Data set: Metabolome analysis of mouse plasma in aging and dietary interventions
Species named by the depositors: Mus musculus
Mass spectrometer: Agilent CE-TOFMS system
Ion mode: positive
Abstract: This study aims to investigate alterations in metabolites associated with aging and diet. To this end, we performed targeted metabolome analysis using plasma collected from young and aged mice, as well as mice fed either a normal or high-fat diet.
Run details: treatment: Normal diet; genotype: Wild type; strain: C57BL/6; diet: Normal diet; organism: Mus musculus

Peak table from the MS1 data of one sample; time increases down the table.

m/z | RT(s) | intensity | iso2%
69.054 | 509 | 7.6e3 | -
93.054 | 510 | 3.8e3 | -
125.039 | 510 | 2.2e3 | -
67.399 | 512 | 2.2e3 | -
66.206 | 513 | 8.5e3 | -
66.352 | 513 | 6.0e3 | -
68.022 | 513 | 4.1e3 | -
116.986 | 514 | 7.7e3 | -
117.010 | 514 | 4.9e3 | -
162.996 | 514 | 4.8e3 | -
64.951 | 514 | 2.2e3 | -
91.040 | 515 | 5.0e3 | -
135.028 | 515 | 4.2e3 | -
68.019 | 515 | 4.1e3 | -
219.055 | 516 | 4.7e3 | -
84.963 | 516 | 3.5e3 | -
179.031 | 516 | 3.2e3 | -
101.010 | 516 | 2.9e3 | -
107.073 | 516 | 2.7e3 | -
153.035 | 516 | 7.4e3 | -
151.094 | 519 | 4.0e3 | -
129.033 | 520 | 6.9e3 | -
97.172 | 520 | 4.7e3 | -
66.785 | 520 | 3.8e3 | -
297.245 | 520 | 2.8e3 | -
355.281 | 521 | 7.1e3 | -
457.346 | 522 | 2.8e3 | -
67.190 | 523 | 3.1e3 | -
84.963 | 523 | 2.3e3 | -
119.020 | 524 | 6.1e3 | -
166.065 | 524 | 8.7e3 | -
66.587 | 524 | 4.9e3 | -
66.625 | 524 | 4.3e3 | -
163.043 | 524 | 3.8e3 | -
104.006 | 524 | 3.3e3 | -
66.484 | 526 | 5.0e3 | -
68.024 | 527 | 4.0e3 | -
267.228 | 527 | 3.8e3 | -
64.849 | 527 | 2.3e3 | -
66.908 | 528 | 3.3e3 | -
